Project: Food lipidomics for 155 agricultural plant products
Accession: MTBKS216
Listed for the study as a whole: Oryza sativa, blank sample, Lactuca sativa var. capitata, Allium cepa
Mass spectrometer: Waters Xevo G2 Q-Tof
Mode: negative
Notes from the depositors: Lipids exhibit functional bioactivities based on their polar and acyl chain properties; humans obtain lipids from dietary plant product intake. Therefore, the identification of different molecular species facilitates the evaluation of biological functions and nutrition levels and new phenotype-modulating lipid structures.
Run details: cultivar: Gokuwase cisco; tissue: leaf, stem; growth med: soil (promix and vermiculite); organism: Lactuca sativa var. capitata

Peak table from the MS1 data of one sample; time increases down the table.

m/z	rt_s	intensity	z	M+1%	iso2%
136.8597	4	1.9e2	-	-	-
206.9723	4	5.0e2	-	-	-
162.9875	4	2.7e2	-	-	-
320.7169	4	1.9e2	-	-	-
295.0466	5	1.6e2	-	-	-
178.9769	5	2.7e2	-	-	-
219.8481	5	2.5e2	-	-	-
203.9427	5	1.7e2	-	-	-
298.9990	5	2.9e2	-	-	-
144.8832	6	1.9e2	-	-	-
134.0366	6	1.8e2	-	-	-
253.0006	6	2.5e2	-	-	-
166.9068	6	2.5e2	-	-	-
143.8631	6	2.6e2	-	-	-
214.8839	6	2.4e2	-	-	-
132.8686	7	3.9e2	-	-	-
137.0091	7	1.6e2	-	-	-
102.9476	7	2.4e2	-	-	-
134.9882	7	1.6e2	-	-	-
320.7139	8	3.1e2	-	-	-
256.9575	8	1.7e2	-	-	-
107.0213	8	1.6e2	-	-	-
184.9517	8	1.9e2	-	-	-
189.8574	8	6.3e2	-	-	-
146.9402	8	3.3e2	-	-	-
341.0532	9	3.3e2	-	-	-
136.8654	9	2.5e2	-	-	-
178.9807	9	2.3e2	-	-	-
144.8791	9	1.8e2	-	-	-
164.8367	9	2.3e2	-	-	-
102.9492	9	1.7e2	-	-	-
180.8380	10	4.0e2	-	-	-
253.0033	10	1.7e2	-	-	-
320.7224	10	2.0e2	-	-	-
184.9175	10	1.9e2	-	-	-
160.8440	11	4.0e2	-	-	-
168.8878	11	3.8e2	-	-	-
205.9370	11	1.6e2	-	-	-
182.9250	11	3.9e2	-	-	-
182.9204	12	4.3e2	-	-	-
143.8636	12	3.5e2	-	-	-
221.8478	12	2.0e2	-	-	-
132.8705	12	5.4e2	-	-	-
143.8667	12	2.6e2	-	-	-
144.8855	12	1.7e2	-	-	-
134.8668	12	6.1e2	-	-	-
219.8449	12	2.0e2	-	-	-
109.0408	12	4.0e2	-	-	-
137.0064	12	1.6e2	-	-	-
122.8951	13	2.2e2	-	-	-
206.9735	13	3.4e2	-	-	-
141.8678	13	2.5e2	-	-	-
180.8401	13	6.1e2	-	-	-
178.9779	13	2.8e2	-	-	-
242.0533	14	3.3e2	-	-	-
404.1062	14	2.5e2	-	-	-
137.0131	14	2.3e2	-	-	-
222.7928	14	1.8e2	-	-	-
149.0467	15	3.7e2	-	-	-
164.9411	15	2.1e2	-	-	-
106.0391	15	2.0e2	-	-	-
169.8774	15	1.8e2	-	-	-
131.0357	15	3.8e2	-	-	-
481.1174	15	3.8e2	-	-	-
325.1084	15	3.8e2	-	-	-
644.1657	15	3.2e2	-	-	-
114.9878	15	2.4e2	-	-	-
471.1805	15	2.2e2	-	-	-
277.0686	15	2.1e2	-	-	-
431.1926	15	5.5e2	-	-	-
665.1310	15	4.4e2	1	48	-
114.9947	15	3.5e2	-	-	-
142.8839	15	3.5e2	-	-	-
160.9802	15	2.1e2	-	-	-
158.9798	16	5.1e2	-	-	-
411.1178	16	2.7e2	-	-	-
182.9736	16	1.8e2	-	-	-
433.2075	16	4.4e2	-	-	-
119.0351	16	3.2e2	-	-	-
373.1490	16	2.9e2	-	-	-
471.0706	16	2.5e2	-	-	-
161.0448	16	5.3e2	-	-	-
145.0628	16	5.2e2	-	-	-
296.0778	16	3.4e2	-	-	-
125.0251	16	3.4e2	-	-	-
431.0963	16	3.0e2	-	-	-
219.0135	16	3.0e2	-	-	-
115.0044	16	6.1e2	-	-	-
387.1153	16	5.4e2	-	-	-
145.9524	16	5.2e2	-	-	-
447.1382	16	4.9e2	-	-	-
149.0428	16	4.3e2	-	-	-
182.9647	17	3.0e2	-	-	-
385.1935	17	1.9e2	-	-	-
193.0513	17	5.2e2	-	-	-
127.0025	17	3.4e2	-	-	-
175.0356	18	4.3e2	-	-	-
471.1955	19	3.5e2	-	-	-
177.0215	19	3.4e2	-	-	-
425.0757	19	6.3e2	-	-	-
